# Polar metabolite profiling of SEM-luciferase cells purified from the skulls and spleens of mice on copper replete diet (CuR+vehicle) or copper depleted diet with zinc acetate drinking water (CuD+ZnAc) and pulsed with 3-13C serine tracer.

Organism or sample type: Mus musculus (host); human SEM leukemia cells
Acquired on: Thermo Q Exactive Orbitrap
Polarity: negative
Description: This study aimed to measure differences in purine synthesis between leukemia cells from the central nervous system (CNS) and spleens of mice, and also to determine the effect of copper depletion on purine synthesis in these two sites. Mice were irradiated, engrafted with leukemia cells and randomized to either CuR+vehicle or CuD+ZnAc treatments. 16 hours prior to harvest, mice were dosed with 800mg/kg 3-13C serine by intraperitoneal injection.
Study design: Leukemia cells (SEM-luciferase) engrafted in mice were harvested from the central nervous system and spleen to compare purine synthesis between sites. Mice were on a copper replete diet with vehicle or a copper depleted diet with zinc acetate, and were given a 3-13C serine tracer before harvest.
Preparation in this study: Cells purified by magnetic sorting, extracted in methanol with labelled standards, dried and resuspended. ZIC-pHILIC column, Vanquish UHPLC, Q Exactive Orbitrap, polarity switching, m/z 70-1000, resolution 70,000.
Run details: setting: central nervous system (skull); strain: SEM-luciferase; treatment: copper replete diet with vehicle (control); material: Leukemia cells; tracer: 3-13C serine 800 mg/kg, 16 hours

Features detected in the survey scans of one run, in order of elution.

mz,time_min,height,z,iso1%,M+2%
244.906,1.53,4.3e5,-,-,-
160.950,1.53,1.8e5,-,-,-
171.961,1.53,1.7e5,-,-,-
182.989,1.53,1.5e5,-,-,-
145.087,1.53,9.2e4,-,-,-
187.956,1.53,8.6e4,-,-,-
241.021,1.53,8.1e4,-,-,-
163.041,1.53,7.9e4,-,-,-
188.940,1.55,6.9e5,-,-,-
82.041,1.55,1.3e5,-,-,-
111.057,1.55,9.7e4,-,-,-
177.093,1.55,7.9e4,-,-,-
294.905,1.57,2.7e5,-,-,-
125.901,1.57,2.2e5,-,-,-
94.030,1.57,8.4e4,-,-,-
73.030,1.59,7.8e4,-,-,-
199.062,1.61,9.2e4,-,-,-
395.153,1.61,8.5e4,-,-,-
128.011,1.61,8.1e4,-,-,-
85.005,1.63,8.3e5,-,-,-
200.174,1.63,8.5e4,-,-,-
295.886,1.66,2.4e5,-,-,-
865.510,1.66,1.7e5,-,-,-
366.988,1.66,1.5e5,-,-,-
213.013,1.66,1.3e5,-,-,-
592.366,1.66,1.2e5,-,-,-
175.025,1.68,2.7e6,-,-,-
775.556,1.68,7.6e5,-,-,-
797.539,1.68,3.8e5,1,60,-
174.017,1.68,2.4e5,-,-,-
593.373,1.68,2.2e5,-,-,-
226.997,1.68,2.1e5,-,-,-
808.517,1.68,2.0e5,-,-,-
771.524,1.68,1.6e5,-,-,-
838.567,1.70,8.7e5,1,54,22
812.550,1.70,8.5e5,1,60,25
465.306,1.70,5.7e5,-,-,-
332.175,1.70,4.5e5,2,50,-
911.571,1.70,3.9e5,1,71,-
461.251,1.70,3.3e5,2,54,-
909.554,1.70,3.2e5,1,49,-
859.539,1.70,2.7e5,-,-,-
534.304,1.70,2.6e5,-,-,-
313.240,1.70,1.7e5,-,-,-
169.088,1.70,9.8e4,-,-,-
788.551,1.72,3.6e6,1,56,19
786.536,1.72,1.8e6,1,54,-
883.541,1.72,1.5e6,1,57,-
484.307,1.72,9.0e5,1,30,-
473.284,1.72,7.9e5,-,-,-
836.551,1.72,7.3e5,1,61,-
773.540,1.72,5.3e5,1,69,-
907.538,1.72,4.6e5,1,46,-
462.258,1.72,4.6e5,-,-,-
913.586,1.72,3.6e5,-,-,-
626.275,1.72,3.6e5,-,-,-
474.364,1.72,3.3e5,-,-,-
434.310,1.72,3.0e5,-,-,-
134.895,1.72,2.8e5,-,-,-
470.256,1.72,2.7e5,-,-,-
98.398,1.72,2.6e5,-,-,-
167.018,1.72,2.6e5,-,-,-
784.521,1.72,2.3e5,-,-,-
173.119,1.72,1.6e5,-,-,-
367.232,1.72,1.2e5,-,-,-
766.546,1.74,2.4e6,1,56,21
747.523,1.74,1.8e6,1,50,20
750.551,1.74,1.7e6,1,47,20
810.535,1.74,1.7e6,1,46,-
654.306,1.74,1.5e6,1,37,-
834.534,1.74,1.2e6,1,63,-
861.557,1.74,8.8e5,-,-,-
857.525,1.74,6.2e5,1,37,-
627.503,1.74,5.9e5,1,38,-
760.520,1.74,5.6e5,-,-,-
863.571,1.74,4.7e5,1,55,-
270.135,1.74,2.9e5,-,-,-
824.549,1.74,2.7e5,-,-,-
392.762,1.74,2.4e5,2,67,-
98.396,1.74,2.0e5,-,-,-
832.517,1.74,1.6e5,-,-,-
819.524,1.74,1.4e5,-,-,-
279.234,1.76,4.7e5,-,-,-
328.185,1.76,3.7e5,-,-,-
778.580,1.76,2.9e5,-,-,-
337.186,1.76,2.2e5,-,-,-
339.328,1.76,2.2e5,-,-,-
870.593,1.78,1.3e6,-,-,-
764.529,1.78,7.3e5,1,72,-
268.984,1.78,4.9e5,-,-,-
353.217,1.78,3.3e5,-,-,-
157.087,1.78,2.8e5,-,-,-
351.980,1.80,3.3e6,-,-,-
848.609,1.80,1.3e6,1,54,-
369.981,1.80,9.7e5,-,-,-
309.281,1.80,9.3e5,-,-,-
248.582,1.80,8.0e5,-,-,-
722.518,1.80,7.2e5,-,-,-
269.249,1.80,7.0e5,-,-,-
456.966,1.80,6.9e5,-,-,-
337.313,1.80,5.5e5,-,-,-
822.583,1.80,5.1e5,-,-,-
351.005,1.80,4.8e5,-,-,-
241.073,1.80,4.6e5,-,-,-
738.512,1.80,4.4e5,-,-,-
328.287,1.80,3.9e5,-,-,-
291.161,1.80,3.5e5,-,-,-
867.565,1.80,3.2e5,-,-,-
267.234,1.80,2.1e5,-,-,-
124.002,1.80,1.7e5,-,-,-
820.577,1.82,3.2e6,-,-,-
281.249,1.82,2.7e6,-,-,-
423.028,1.82,2.6e6,-,-,-
485.993,1.82,2.2e6,1,31,-
850.007,1.82,1.4e6,-,-,-
845.581,1.82,6.5e5,-,-,-
168.967,1.82,6.3e5,-,-,-
862.560,1.82,6.1e5,-,-,-
334.002,1.82,6.0e5,-,-,-
284.260,1.82,5.3e5,-,-,-
379.207,1.82,4.7e5,-,-,-
154.996,1.82,4.4e5,-,-,-
308.991,1.82,4.3e5,-,-,-
846.594,1.84,2.3e6,1,49,-
265.149,1.84,2.2e6,1,15,-
251.096,1.84,2.1e6,-,-,-
538.156,1.84,2.1e6,-,-,-
420.035,1.84,2.0e6,-,-,-
447.136,1.84,1.4e6,1,22,-
224.003,1.84,1.2e6,-,-,-
269.213,1.84,1.2e6,-,-,-
241.218,1.84,1.0e6,-,-,-
843.565,1.84,8.8e5,-,-,-
742.544,1.84,8.5e5,-,-,-
482.757,1.84,7.6e5,-,-,-
383.010,1.84,7.4e5,-,-,-
869.580,1.84,6.0e5,-,-,-
94.114,1.84,5.7e5,-,-,-
393.770,1.84,5.6e5,-,-,-
378.969,1.84,5.3e5,-,-,-
311.297,1.84,4.9e5,-,-,-
237.077,1.84,4.6e5,-,-,-
243.197,1.84,4.4e5,-,-,-
794.557,1.84,4.2e5,-,-,-
615.027,1.84,3.9e5,-,-,-
392.029,1.84,3.9e5,-,-,-
182.029,1.84,3.9e5,-,-,-
367.266,1.84,3.1e5,-,-,-
297.147,1.84,3.1e5,-,-,-
225.011,1.84,2.7e5,-,-,-
248.081,1.86,1.9e6,-,-,-
792.545,1.86,1.3e6,1,48,-
279.161,1.86,1.1e6,-,-,-
350.017,1.86,1.1e6,-,-,-
427.001,1.86,9.9e5,-,-,-
336.022,1.86,9.7e5,-,-,-
239.130,1.86,9.3e5,-,-,-
394.008,1.86,8.0e5,-,-,-
379.041,1.86,8.0e5,-,-,-
226.030,1.86,7.6e5,-,-,-
297.244,1.86,7.5e5,-,-,-
290.991,1.86,7.0e5,-,-,-
253.218,1.86,6.9e5,-,-,-
143.108,1.86,6.1e5,-,-,-
283.192,1.86,4.9e5,-,-,-
733.179,1.86,4.3e5,-,-,-
894.590,1.86,4.1e5,-,-,-
723.522,1.86,4.1e5,-,-,-
735.177,1.86,3.7e5,-,-,-
508.976,1.86,3.3e5,-,-,-
303.234,1.86,3.1e5,-,-,-
896.608,1.86,2.7e5,-,-,-
816.544,1.86,2.7e5,-,-,-
136.949,1.86,2.5e5,-,-,-
844.578,1.87,1.2e6,-,-,-
410.979,1.87,8.3e5,-,-,-
285.272,1.87,5.7e5,-,-,-
507.983,1.87,5.5e5,-,-,-
422.951,1.87,5.3e5,-,-,-
336.013,1.87,4.9e5,-,-,-
522.954,1.87,4.7e5,-,-,-
101.061,1.87,3.9e5,-,-,-
316.012,1.87,3.8e5,-,-,-
528.274,1.87,3.3e5,-,-,-
271.229,1.89,8.6e5,-,-,-
382.999,1.89,7.3e5,-,-,-
539.158,1.89,6.9e5,-,-,-
282.253,1.89,5.7e5,-,-,-
815.033,1.89,5.3e5,-,-,-
114.937,1.89,4.9e5,-,-,-
94.113,1.89,3.7e5,-,-,-
299.260,1.89,3.5e5,-,-,-
313.239,1.89,3.1e5,-,-,-
265.029,1.91,3.7e6,1,13,-
310.175,1.91,1.8e6,-,-,-
352.972,1.91,1.8e6,1,21,-
123.999,1.91,1.6e6,-,-,-
763.567,1.91,1.4e6,1,55,23
260.993,1.91,1.3e6,-,-,-
798.254,1.91,1.3e6,1,47,-
